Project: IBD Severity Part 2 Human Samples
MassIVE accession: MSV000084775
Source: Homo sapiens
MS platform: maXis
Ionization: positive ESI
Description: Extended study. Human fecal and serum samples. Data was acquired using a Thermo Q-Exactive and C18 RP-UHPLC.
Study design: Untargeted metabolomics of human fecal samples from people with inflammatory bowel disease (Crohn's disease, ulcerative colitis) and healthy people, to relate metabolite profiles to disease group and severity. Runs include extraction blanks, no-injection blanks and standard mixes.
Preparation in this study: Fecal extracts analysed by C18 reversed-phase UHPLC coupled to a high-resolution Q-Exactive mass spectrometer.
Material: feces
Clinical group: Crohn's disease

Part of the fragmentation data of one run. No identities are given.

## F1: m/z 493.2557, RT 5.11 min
+++ (33-100%) at m/z 411.221 429.230 447.242 393.211 465.256.
++ (8-33%) at m/z 448.248 483.258 412.229 430.237 394.216.
+ (0-8%) at m/z 449.249 466.254 80.947 413.222 220.936 82.946 145.102 484.270 90.976 199.149 99.081 206.926.

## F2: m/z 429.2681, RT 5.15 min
+++ (33-100%) at m/z 353.249 427.216 95.087 335.235.
++ (8-33%) at m/z 155.088 91.054 133.100 371.263 239.181 99.987 145.101 246.063 131.083 363.053.

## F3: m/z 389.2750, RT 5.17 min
+++ (33-100%) at m/z 353.246 335.238 197.132 183.116 199.148 145.101 243.138 105.069 157.101 143.086 209.133 133.100 95.085 307.241 235.148 225.163 147.117 245.153 211.150.
++ (8-33%) at m/z 185.132 317.226 371.257.

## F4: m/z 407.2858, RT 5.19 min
+++ (33-100%) at m/z 243.138 307.242 353.247 213.164 197.133 335.238.
++ (8-33%) at m/z 145.101 199.147 159.116 354.250 147.116 157.101 107.086 105.070 225.163 183.117 185.132 119.085 143.085 171.117 308.244 211.149.

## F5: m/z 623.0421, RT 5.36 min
+++ (33-100%) at m/z 540.006 477.991.
++ (8-33%) at m/z 558.016 393.971 475.995 455.988 413.975 415.974 541.010.
+ (0-8%) at m/z 331.954 289.946 351.960 457.981 478.993.

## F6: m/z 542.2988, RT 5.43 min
+++ (33-100%) at m/z 162.113.
++ (8-33%) at m/z 465.252 505.200 483.218 447.253 483.250.
+ (0-8%) at m/z 381.188 429.234 448.242 445.233 526.305 484.228 339.175 360.152 466.252 487.218 506.208 510.115 230.168 456.406 308.952 317.160.

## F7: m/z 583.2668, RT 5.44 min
+++ (33-100%) at m/z 297.125.
++ (8-33%) at m/z 298.125 299.138 466.260 581.343 449.255 357.277 566.243 483.258 447.237.
+ (0-8%) at m/z 542.195 547.395 519.214 435.253 520.239 555.214 465.258 238.116 516.719 368.161.

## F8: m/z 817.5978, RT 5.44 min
+++ (33-100%) at m/z 373.274 355.263.
++ (8-33%) at m/z 374.278 356.266.
+ (0-8%) at m/z 391.285 357.269 375.280 337.251.

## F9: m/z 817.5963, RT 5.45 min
+++ (33-100%) at m/z 373.274 355.264.
++ (8-33%) at m/z 374.278 356.267.
+ (0-8%) at m/z 391.284 375.280 337.253 357.270 799.572.

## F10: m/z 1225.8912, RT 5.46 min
+++ (33-100%) at m/z 817.584 818.587 373.274.
++ (8-33%) at m/z 819.591 799.573 374.278 355.264.
+ (0-8%) at m/z 800.577 391.285 781.561 356.268 820.595.

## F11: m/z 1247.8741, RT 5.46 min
+++ (33-100%) at m/z 839.565 840.568.
++ (8-33%) at m/z 431.278 841.572.
+ (0-8%) at m/z 817.583 432.280 855.530 818.587 632.413 632.914 837.059 842.575 373.274 836.557 856.534 837.560.

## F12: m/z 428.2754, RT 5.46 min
+++ (33-100%) at m/z 355.263.
++ (8-33%) at m/z 356.266.
+ (0-8%) at m/z 373.273 245.154 337.252 357.269 411.221 213.164 374.279 159.117.

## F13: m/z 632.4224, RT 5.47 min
+++ (33-100%) at m/z 355.263 373.274.
++ (8-33%) at m/z 356.267 374.277 465.253 428.269.
+ (0-8%) at m/z 437.273 447.242 632.414 431.278 419.263 623.909 623.405 437.775 428.771 410.257 337.254 357.270 401.251 410.761 466.256 419.766.

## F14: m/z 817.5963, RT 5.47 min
+++ (33-100%) at m/z 355.263 373.274.
++ (8-33%) at m/z 356.267 374.277.
+ (0-8%) at m/z 337.253 391.284 357.269 375.280.

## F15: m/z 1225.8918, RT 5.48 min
+++ (33-100%) at m/z 817.583 818.586.
++ (8-33%) at m/z 373.274 819.590 799.573 374.278.
+ (0-8%) at m/z 355.264 800.576 391.284 820.592 781.562 356.267.

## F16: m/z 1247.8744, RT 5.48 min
+++ (33-100%) at m/z 839.564 840.568.
++ (8-33%) at m/z 431.277 841.571.
+ (0-8%) at m/z 432.281 817.583 818.586 855.530 632.913 632.412 856.534 842.575 837.054 373.274 836.555.

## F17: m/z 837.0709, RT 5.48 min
+++ (33-100%) at m/z 431.277.
++ (8-33%) at m/z 432.281 632.412 632.914 426.322 373.274.
+ (0-8%) at m/z 817.583 449.288 633.416 355.264 818.588 427.325 433.283 374.279 623.407 623.909.

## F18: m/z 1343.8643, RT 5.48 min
+++ (33-100%) at m/z 839.565 840.568.
++ (8-33%) at m/z 841.573.
+ (0-8%) at m/z 842.574 431.277.

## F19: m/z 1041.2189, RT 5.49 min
+++ (33-100%) at m/z 632.411 632.913 836.556 855.530 837.058 817.585 633.415.
++ (8-33%) at m/z 856.535 818.586 837.559 838.057 633.918 373.275 634.409.
+ (0-8%) at m/z 819.591 857.537 838.563 799.571 355.259 374.274 839.061 391.283.

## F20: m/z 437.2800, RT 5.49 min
+++ (33-100%) at m/z 355.265 356.267.
++ (8-33%) at m/z 434.284 409.181 427.188 407.166 185.135 410.183 408.171.
+ (0-8%) at m/z 357.260 319.232 241.198 255.211 435.284 399.224 374.277 382.219 406.165 419.233.

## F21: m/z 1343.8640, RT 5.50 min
+++ (33-100%) at m/z 839.564 840.567.
++ (8-33%) at m/z 841.564.
+ (0-8%) at m/z 432.282 843.576 842.602 373.258.

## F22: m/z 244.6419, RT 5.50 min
+++ (33-100%) at m/z 224.125 215.118 206.112 105.069 81.070 197.108.
++ (8-33%) at m/z 233.130 183.086 107.085 93.069 161.071 170.078 169.073 79.054 91.053 177.084 184.092 145.103 176.080 131.085 203.100 157.015.

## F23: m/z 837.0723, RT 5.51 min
+++ (33-100%) at m/z 431.278.
++ (8-33%) at m/z 432.280 373.272.
+ (0-8%) at m/z 426.319 449.285 817.594 632.417 374.281 433.281.

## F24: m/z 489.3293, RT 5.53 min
+++ (33-100%) at m/z 447.239 97.993 333.908 135.122 431.275 277.813 466.260 487.291.

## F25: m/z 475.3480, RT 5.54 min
+++ (33-100%) at m/z 472.301 473.306 95.085.
++ (8-33%) at m/z 211.151 431.265 447.276 413.060 251.119.

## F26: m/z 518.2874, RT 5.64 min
+++ (33-100%) at m/z 467.268 431.249 449.259 413.237.
++ (8-33%) at m/z 395.226 432.249 468.275 450.263 396.229 414.236 433.255.
+ (0-8%) at m/z 469.273 397.229 495.254 311.035 417.227 435.232 175.145.

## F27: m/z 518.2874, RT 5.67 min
+++ (33-100%) at m/z 431.247 467.267 449.259 413.235.
++ (8-33%) at m/z 468.271 450.267 395.223 414.236 432.254 451.260.
+ (0-8%) at m/z 469.272 396.233 485.273 372.985 417.065 162.117 409.243 473.265 397.231 343.204 515.244 415.237.

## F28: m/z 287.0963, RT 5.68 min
+++ (33-100%) at m/z 153.018.
++ (8-33%) at m/z 161.059 133.066.
+ (0-8%) at m/z 154.024 103.055 118.039 224.945 97.029 162.062 79.056.

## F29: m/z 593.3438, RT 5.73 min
+++ (33-100%) at m/z 180.102 303.170.
++ (8-33%) at m/z 343.166 468.249.
+ (0-8%) at m/z 181.105 304.174 344.176 337.252 469.257 305.186 206.102 205.099 188.074 426.194 159.089 460.183 519.193 541.343 124.075 591.402 431.165 401.875.

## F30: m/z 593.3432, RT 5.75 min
+++ (33-100%) at m/z 180.102 303.171.
++ (8-33%) at m/z 555.265 343.168 181.105 344.170 468.244 188.069 304.174.
+ (0-8%) at m/z 124.077 205.097 337.251 573.285 302.163 166.085 431.177 523.200 345.173 515.836 435.255 450.319 469.266.

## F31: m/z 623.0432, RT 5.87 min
+++ (33-100%) at m/z 540.005 477.990.
++ (8-33%) at m/z 558.018 475.994 455.986 541.007 393.969 413.979 415.978 331.953.
+ (0-8%) at m/z 269.937 457.979 478.988 602.020 290.927 559.018.

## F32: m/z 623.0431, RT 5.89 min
+++ (33-100%) at m/z 540.006 477.990 558.014.
++ (8-33%) at m/z 475.995 393.972 455.987 415.974 413.977 541.012 331.955 351.958.
+ (0-8%) at m/z 457.983 289.944 329.960 559.018 125.993.

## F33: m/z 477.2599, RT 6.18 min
+++ (33-100%) at m/z 449.257 431.247.
++ (8-33%) at m/z 450.260 432.250 413.237 395.227 467.267.
+ (0-8%) at m/z 414.241 396.234 451.260 433.249 468.275.

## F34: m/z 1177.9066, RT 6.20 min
+++ (33-100%) at m/z 357.279 375.289.
++ (8-33%) at m/z 358.282 785.592 786.597 376.293 393.299.
+ (0-8%) at m/z 749.573 359.285 787.599 339.268 767.583 750.573.

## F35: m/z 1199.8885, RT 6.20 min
+++ (33-100%) at m/z 415.282.
++ (8-33%) at m/z 807.573 416.285 433.293 808.577 357.279.
+ (0-8%) at m/z 611.429 434.295 809.580 611.934 417.289 358.282 612.435.

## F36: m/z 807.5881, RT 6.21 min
+++ (33-100%) at m/z 415.282.
++ (8-33%) at m/z 357.279 416.285 433.292 358.282.
+ (0-8%) at m/z 434.296 449.256 805.530 417.290 787.516 431.247.

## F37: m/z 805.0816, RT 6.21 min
+++ (33-100%) at m/z 415.282 357.279.
++ (8-33%) at m/z 433.292 416.285 358.282.
+ (0-8%) at m/z 434.296 787.518 417.291.

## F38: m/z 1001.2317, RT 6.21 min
+++ (33-100%) at m/z 357.279 611.427 805.064 804.566 611.928.
++ (8-33%) at m/z 805.559 358.281 415.285 795.558 796.062 778.054 777.549 806.072 806.533 787.556 786.555 787.056 807.572 590.913 612.429 796.569 769.044.

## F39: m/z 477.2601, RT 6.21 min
+++ (33-100%) at m/z 449.257 431.247.
++ (8-33%) at m/z 413.234 450.260 432.251 467.267 395.226 414.241.
+ (0-8%) at m/z 396.230 468.273 451.266 433.252 357.274.

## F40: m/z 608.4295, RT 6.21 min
+++ (33-100%) at m/z 357.279 449.258.
++ (8-33%) at m/z 358.283 431.247 450.263.
+ (0-8%) at m/z 467.267 415.280 339.265 275.200 432.250 359.286 195.138.

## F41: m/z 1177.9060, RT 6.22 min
+++ (33-100%) at m/z 357.279 375.289.
++ (8-33%) at m/z 358.282 785.593 786.596.
+ (0-8%) at m/z 376.293 393.300 749.572 359.285 787.598 394.306.

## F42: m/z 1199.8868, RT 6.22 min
+++ (33-100%) at m/z 415.282.
++ (8-33%) at m/z 807.574 416.285 433.293 808.574.
+ (0-8%) at m/z 434.293 357.277 417.287 611.928 809.581 611.429 358.282.

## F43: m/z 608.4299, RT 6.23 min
+++ (33-100%) at m/z 357.279 449.255.
++ (8-33%) at m/z 358.280 431.246 415.285 467.269.
+ (0-8%) at m/z 450.262 468.277 339.269 175.148 247.169 359.287 433.297 195.138 261.186.

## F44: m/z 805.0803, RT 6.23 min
+++ (33-100%) at m/z 415.282.
++ (8-33%) at m/z 433.292 416.286 357.278.
+ (0-8%) at m/z 358.284 434.294 417.289.

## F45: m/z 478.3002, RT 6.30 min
+++ (33-100%) at m/z 306.278 307.284.
++ (8-33%) at m/z 431.252 449.257.
+ (0-8%) at m/z 413.238 450.261 98.062 192.000 467.292.

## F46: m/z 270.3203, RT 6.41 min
+++ (33-100%) at m/z 186.222.
++ (8-33%) at m/z 102.129 187.224.
+ (0-8%) at m/z 184.207 114.126 76.927 198.916.

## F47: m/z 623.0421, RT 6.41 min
+++ (33-100%) at m/z 540.007 477.990.
++ (8-33%) at m/z 558.015 475.993 455.989 393.970 415.973 541.005 413.979 457.988 331.952 351.959.
+ (0-8%) at m/z 352.944.

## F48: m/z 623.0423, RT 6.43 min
+++ (33-100%) at m/z 540.007 477.989.
++ (8-33%) at m/z 558.018 475.993 393.969 455.988 415.972 413.977 541.006.
+ (0-8%) at m/z 331.953 395.966 289.942 353.958 351.958 373.962.

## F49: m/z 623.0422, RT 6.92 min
+++ (33-100%) at m/z 540.005 477.992.
++ (8-33%) at m/z 558.016 475.993 455.988 393.969 541.005 331.955 415.972 413.977.
+ (0-8%) at m/z 478.990 395.967 329.956 457.985.

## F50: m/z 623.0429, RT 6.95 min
+++ (33-100%) at m/z 540.006 477.989 558.015.
++ (8-33%) at m/z 393.970 455.990 475.993 541.013 415.974 413.981.
+ (0-8%) at m/z 331.953 351.962 559.013 456.991 373.963 457.983.

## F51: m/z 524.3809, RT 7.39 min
+++ (33-100%) at m/z 184.073 104.107.
++ (8-33%) at m/z 524.378 124.999.
+ (0-8%) at m/z 341.305 185.072 506.358 86.096 105.112.

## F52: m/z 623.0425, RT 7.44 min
+++ (33-100%) at m/z 540.006 558.018 477.990.
++ (8-33%) at m/z 393.973 475.990 455.986 541.009.
+ (0-8%) at m/z 415.972 351.961 353.958 331.955 413.975 478.988 125.992 291.940.

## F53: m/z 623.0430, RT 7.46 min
+++ (33-100%) at m/z 540.008 477.989 558.017.
++ (8-33%) at m/z 475.995 455.986 393.971 541.010 415.971 413.979 331.953 478.987.
+ (0-8%) at m/z 351.962 395.968 269.937 287.948 373.966 353.955 411.985 290.933.

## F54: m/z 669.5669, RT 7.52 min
+++ (33-100%) at m/z 346.273.
++ (8-33%) at m/z 347.273 345.239.
+ (0-8%) at m/z 542.953.

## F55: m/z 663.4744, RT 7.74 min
+++ (33-100%) at m/z 663.470.
+ (0-8%) at m/z 262.919 304.903 304.215 392.907 410.947.

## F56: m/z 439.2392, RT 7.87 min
+++ (33-100%) at m/z 337.202 319.194.
++ (8-33%) at m/z 338.204 355.222.
+ (0-8%) at m/z 131.003 320.206 100.040.

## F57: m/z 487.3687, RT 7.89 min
+++ (33-100%) at m/z 337.207 338.211.
++ (8-33%) at m/z 319.197.

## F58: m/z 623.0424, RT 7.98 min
+++ (33-100%) at m/z 540.008 558.015 477.990.
++ (8-33%) at m/z 475.997 455.984 393.972 415.973 413.973 541.009 331.955.
+ (0-8%) at m/z 351.959 457.986 559.020 289.947 476.996 352.943.

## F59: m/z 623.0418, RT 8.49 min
+++ (33-100%) at m/z 623.033 540.007 477.991.
++ (8-33%) at m/z 558.019 475.995 455.986 393.970 541.003 413.974 415.973.
+ (0-8%) at m/z 287.948 331.956 559.027 351.964 289.941 290.928 125.989 248.982 391.969.

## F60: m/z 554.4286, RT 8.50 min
+++ (33-100%) at m/z 376.271.
++ (8-33%) at m/z 376.776 244.150 377.274.
+ (0-8%) at m/z 396.790 551.648 198.866 237.107 251.085 552.628.
